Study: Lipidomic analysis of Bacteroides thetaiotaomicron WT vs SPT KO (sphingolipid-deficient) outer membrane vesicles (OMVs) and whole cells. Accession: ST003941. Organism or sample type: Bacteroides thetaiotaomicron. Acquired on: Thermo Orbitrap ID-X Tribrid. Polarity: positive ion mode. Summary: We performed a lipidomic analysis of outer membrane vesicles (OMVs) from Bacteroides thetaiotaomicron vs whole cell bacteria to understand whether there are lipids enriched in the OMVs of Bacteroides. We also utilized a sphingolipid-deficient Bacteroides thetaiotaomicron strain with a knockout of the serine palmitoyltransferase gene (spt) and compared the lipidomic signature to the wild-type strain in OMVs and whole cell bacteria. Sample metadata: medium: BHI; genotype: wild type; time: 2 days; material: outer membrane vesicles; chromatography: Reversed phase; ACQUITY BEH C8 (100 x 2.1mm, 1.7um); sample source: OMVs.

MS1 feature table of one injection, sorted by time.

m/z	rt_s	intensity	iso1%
625.435	527	1.7e5	54
639.451	527	1.1e5	-
631.452	527	8.5e4	-
995.789	527	7.2e4	66
707.439	528	8.0e4	45
313.274	528	4.0e5	21
285.243	528	2.8e5	19
712.573	529	1.5e5	53
529.462	530	1.6e5	37
569.454	530	2.3e5	45
673.496	530	6.9e4	48
681.528	532	6.7e4	-
517.438	533	3.9e5	40
585.532	533	2.7e5	40
512.483	533	8.6e4	45
672.542	533	5.6e4	-
477.446	533	7.9e4	41
601.481	534	8.5e4	50
658.562	534	2.6e5	46
452.870	534	1.7e5	-
443.304	535	1.2e5	-
718.538	535	3.4e5	44
457.272	535	1.1e5	35
760.586	535	1.1e5	37
738.588	536	1.6e5	37
639.496	536	8.2e4	-
589.507	536	5.4e4	37
609.604	537	2.5e5	42
859.606	537	8.0e4	66
624.629	537	5.9e4	53
991.841	537	5.0e4	53
549.488	537	2.1e5	37
706.539	538	2.1e5	43
700.235	538	1.2e5	70
641.535	538	7.9e4	-
1007.789	539	5.6e4	61
798.646	539	7.4e4	64
605.454	539	5.5e4	37
1143.972	540	2.6e5	69
285.242	540	1.4e5	-
791.249	540	6.2e4	59
327.289	540	1.8e5	24
768.635	540	7.5e4	-
790.248	540	5.4e4	-
1218.009	541	8.1e4	71
653.467	541	1.4e5	42
1128.022	541	9.7e4	55
645.468	541	9.5e4	51
613.552	541	6.7e4	-
811.398	541	6.1e4	45
540.497	541	5.4e4	-
639.451	542	2.5e5	40
707.439	542	1.2e5	43
1117.956	542	8.7e4	69
1127.017	542	8.2e4	-
589.567	542	5.7e4	-
825.413	542	5.1e4	-
990.833	542	5.1e4	-
721.454	542	9.5e4	39
1009.804	542	9.3e4	64
521.454	542	7.3e4	46
669.567	544	6.8e4	40
271.227	544	5.4e4	-
709.559	544	1.3e5	40
786.601	544	8.3e4	42
341.305	544	6.6e4	-
768.635	545	1.8e5	42
575.504	545	7.8e4	48
824.662	546	8.1e4	53
450.873	546	7.4e4	-
455.313	546	2.4e5	-
490.822	546	5.5e4	-
794.651	547	2.3e5	54
691.425	547	5.6e4	-
610.541	547	3.3e5	41
454.867	548	1.2e5	-
598.540	549	2.5e5	-
478.839	549	1.6e5	-
338.909	550	2.8e5	-
406.896	550	2.7e5	-
599.545	550	1.9e5	-
438.379	550	1.7e5	-
474.884	550	1.6e5	-
536.854	550	1.2e5	-
654.332	550	1.2e5	-
312.910	550	1.1e5	-
400.879	550	4.1e5	-
1142.038	550	3.7e5	59
270.921	550	2.8e5	-
428.852	550	2.2e5	-
414.895	550	1.9e5	-
482.883	550	1.6e5	-
374.880	550	1.5e5	-
334.865	550	1.1e5	-
311.314	551	3.2e5	-
309.327	551	3.0e5	-
460.868	551	2.4e5	-
432.895	551	2.1e5	-
610.625	551	2.0e5	-
482.405	551	2.0e5	-
663.534	551	1.9e5	-
434.882	551	1.4e5	-
569.774	551	1.2e5	-
281.295	551	2.9e5	-
638.655	551	1.8e5	-
504.838	551	1.3e5	-
649.519	551	2.5e5	-
596.609	551	1.7e5	-
1159.065	552	1.9e5	-
794.651	552	1.9e5	69
380.897	552	9.4e4	-
1145.987	552	6.7e4	77
572.826	552	6.6e4	-
546.826	552	6.1e4	-
428.891	553	1.0e5	-
721.454	553	8.0e4	-
735.469	553	7.6e4	-
615.429	553	6.1e4	-
569.514	553	4.0e5	46
607.470	553	3.7e5	37
589.531	553	3.5e5	32
1009.804	553	3.5e5	66
653.467	553	1.7e5	45
537.536	553	1.4e5	40
659.484	553	1.1e5	24
1117.011	553	8.8e4	-
600.520	553	5.1e4	-
1083.929	554	2.9e5	71
562.520	554	1.1e5	-
667.482	554	9.8e4	38
966.813	554	9.6e4	52
720.554	554	6.0e4	-
971.768	554	3.6e5	68
851.119	555	5.3e4	-
641.512	555	9.1e4	49
636.556	555	6.2e4	-
313.274	555	1.7e5	26
1249.995	556	2.2e5	85
1210.951	556	2.2e5	73
747.407	556	7.5e4	62
1215.906	556	3.7e5	90
1342.927	556	3.6e5	93
1347.882	556	2.0e5	75
577.567	556	2.0e5	53
694.496	556	6.8e4	37
701.410	557	2.7e5	42
1103.744	557	1.7e5	73
607.391	557	7.2e4	-
1098.789	557	6.5e4	82
709.559	558	7.6e4	-
924.270	559	1.8e5	86
529.462	560	1.8e5	34
551.444	560	7.4e4	36
614.567	561	1.1e5	-
613.435	561	7.4e4	-
633.362	561	5.7e4	-
1004.797	561	5.5e4	-
577.396	562	6.0e4	-
623.438	562	5.4e4	45
612.433	563	1.8e5	-
609.422	563	5.9e4	44
1035.696	563	5.4e4	-
577.519	563	2.2e5	31
637.636	564	1.6e5	48
960.771	564	5.8e4	53
704.617	565	5.4e4	34
633.486	566	6.6e4	49
1035.820	566	6.1e4	61
1200.035	566	5.8e4	78
537.395	567	5.4e4	-
916.745	568	5.9e4	47
304.285	568	5.1e4	-
1023.820	568	2.1e5	74
327.289	568	1.6e5	18
603.417	568	1.5e5	51
313.274	568	1.5e5	22
598.462	568	6.6e4	-
737.590	568	5.1e4	63
1188.034	569	2.4e5	74
621.486	569	2.3e5	41
299.258	569	1.2e5	-
583.530	569	1.2e5	49
1135.982	569	9.8e4	88
341.305	569	1.4e5	26
651.556	569	6.4e4	-
669.567	570	1.4e5	39
469.329	570	6.0e4	-
603.535	571	7.6e4	50
872.719	571	5.9e4	55
659.399	572	1.0e5	50
620.388	572	5.4e4	-
775.254	572	7.4e4	59
638.572	573	2.2e5	47
595.406	573	1.0e5	40
774.254	573	8.4e4	-
654.443	573	7.4e4	-
864.267	574	6.4e4	86
969.540	575	9.6e4	-
969.874	575	8.1e4	-
860.610	575	5.2e4	-
298.894	576	1.2e5	-
292.877	576	1.1e5	-
420.912	576	1.1e5	-
417.870	576	1.0e5	-
290.296	576	8.6e4	-
532.811	576	7.5e4	-
544.853	576	6.5e4	-
306.893	576	6.0e4	-
309.327	576	2.6e5	-
1146.049	576	1.8e5	73
470.840	576	1.5e5	-
1256.044	576	1.5e5	57
522.838	576	1.4e5	-
598.825	576	1.3e5	-
510.855	576	1.2e5	-
416.868	576	1.2e5	-
652.796	576	1.0e5	-
228.196	576	7.5e4	-
660.795	576	6.9e4	-
677.550	576	1.6e5	-
1011.906	576	1.2e5	-
578.841	576	9.1e4	-
485.857	576	8.5e4	-
452.395	576	7.1e4	-
542.821	576	6.6e4	-
423.887	576	5.8e4	-
624.640	577	1.3e5	-
356.352	577	1.2e5	-
366.882	577	9.4e4	-
484.856	577	8.9e4	-
538.828	577	8.3e4	-
464.823	577	8.0e4	-
496.421	577	7.2e4	-
1212.118	577	1.5e5	93
478.839	577	9.2e4	-
312.910	577	9.0e4	-
640.551	578	1.9e5	51
629.555	578	6.1e4	-
702.783	578	5.7e4	-
402.853	578	8.2e4	-
631.527	578	6.8e4	36
327.289	578	9.5e4	-
686.439	578	9.0e4	-
633.507	578	6.8e4	51
628.551	579	9.7e4	-
1037.836	579	6.1e4	92
569.433	579	1.3e5	-
717.387	580	2.6e5	48
1119.722	580	1.0e5	53
623.368	580	8.9e4	52
587.549	580	5.6e4	-
579.535	581	2.1e5	55
473.433	583	9.6e4	31
787.669	583	1.1e5	51
971.768	583	5.1e4	89
714.625	584	2.0e5	47
969.206	584	1.3e5	133
546.826	584	5.4e4	-
654.567	585	6.9e4	41
603.533	586	7.0e4	54
570.437	587	5.9e4	-
998.289	587	1.5e5	92
959.202	587	6.4e4	164
624.236	588	8.2e4	62
605.551	588	8.0e4	47
629.596	589	2.6e5	48
732.648	589	8.0e4	54
644.595	590	1.1e5	46
640.588	590	3.5e5	44
643.612	591	7.0e4	50
621.630	591	2.4e5	49
549.464	592	2.4e5	38
697.598	592	5.8e4	-
633.543	593	4.1e5	40
670.611	593	1.6e5	46
628.588	593	1.4e5	-
629.548	593	7.8e4	-
648.629	593	5.8e4	-
801.685	595	8.6e4	47
487.449	595	9.9e4	-
969.549	596	1.4e5	127
971.201	596	1.4e5	156
976.523	597	5.8e4	199
750.451	597	6.2e4	44
742.614	598	5.7e4	68
690.637	599	8.0e4	66
631.404	600	1.6e5	45
473.469	600	7.4e4	36
609.422	601	7.7e4	-
679.683	601	5.2e4	58
749.449	601	1.0e5	-
658.611	601	8.6e4	50
668.583	601	3.2e5	39
673.538	601	2.8e5	52
656.583	602	1.9e5	46
716.653	602	8.6e4	47
661.538	602	1.4e5	46
848.272	603	1.0e5	63
563.480	603	6.3e4	-
939.286	603	5.3e4	79
607.566	604	1.6e5	48
642.603	604	1.3e5	-
815.700	607	9.5e4	64
682.598	608	1.3e5	47
687.554	608	1.1e5	41
760.680	608	6.4e4	47
501.464	609	1.5e5	47
647.381	609	6.7e4	-
1067.645	609	8.7e4	75
479.482	609	8.3e4	40
534.326	610	8.9e4	71
704.653	610	8.4e4	51
631.564	611	7.1e4	43
712.682	611	7.0e4	47
1072.308	612	1.4e5	93
734.664	612	1.3e5	57
589.517	612	1.1e5	43
584.561	612	9.0e4	35
672.627	613	1.9e5	49
650.645	613	7.1e4	-
635.645	613	6.8e4	48
1089.788	615	1.7e5	83
527.480	615	2.5e5	36
505.498	615	1.7e5	37
522.525	615	1.2e5	44
499.357	615	5.1e4	-
837.658	616	5.4e4	-
1258.952	619	6.6e4	-
515.480	620	1.9e5	40
493.498	620	1.1e5	-
1260.966	620	6.5e4	83
553.496	621	1.6e5	33
696.687	621	3.0e5	50
698.255	621	1.5e5	54
548.540	621	8.5e4	46
689.569	621	7.8e4	47
531.514	621	5.7e4	-
587.574	622	5.1e4	-
561.361	622	5.1e4	-
649.661	623	2.8e5	49
671.643	623	9.1e4	46
696.614	623	1.3e5	45
749.548	623	1.3e5	43
701.569	623	1.1e5	52
744.593	623	7.9e4	59
684.614	624	1.0e5	41
501.501	624	9.1e4	40
541.496	626	2.0e5	36
519.514	626	1.1e5	34
536.540	626	8.2e4	-
710.630	628	6.0e4	-
715.585	628	5.3e4	-
1272.968	629	8.0e4	68
1013.306	629	5.0e4	85
922.291	630	7.9e4	80
1274.982	630	1.1e5	81
762.695	630	9.2e4	47
567.511	632	5.3e4	-
529.496	633	2.7e5	42
507.514	633	1.6e5	38
524.540	634	6.0e4	45
617.548	634	9.2e4	59
612.593	634	8.1e4	46
791.496	635	1.9e5	54
1146.327	635	1.1e5	107
729.601	635	5.2e4	49
786.541	635	5.3e4	71
1286.983	636	5.4e4	64
550.556	638	4.1e5	40
1288.998	638	7.9e4	89
717.601	638	7.2e4	57
712.645	638	7.0e4	47
746.700	640	1.6e5	52
724.718	640	8.4e4	59
689.428	642	2.5e5	44
731.438	642	6.7e4	-
750.661	642	6.0e4	59
726.483	642	5.1e4	-
681.461	642	5.0e4	60
667.446	642	7.7e4	54
755.616	643	7.3e4	50
882.722	643	5.5e4	-
559.545	643	5.3e4	-
543.511	643	2.0e5	48
581.527	643	1.3e5	43
743.616	644	1.2e5	58
521.529	644	1.1e5	45
576.572	644	1.0e5	42
738.661	645	1.1e5	64
677.692	645	7.8e4	34
538.556	645	5.5e4	-
731.616	646	6.8e4	47
564.572	647	1.4e5	-
529.532	647	5.3e4	-
569.527	648	2.3e5	48
547.545	648	1.3e5	32
531.511	649	6.2e4	-
805.512	650	6.6e4	-
600.798	651	7.3e4	-
781.632	651	5.1e4	-
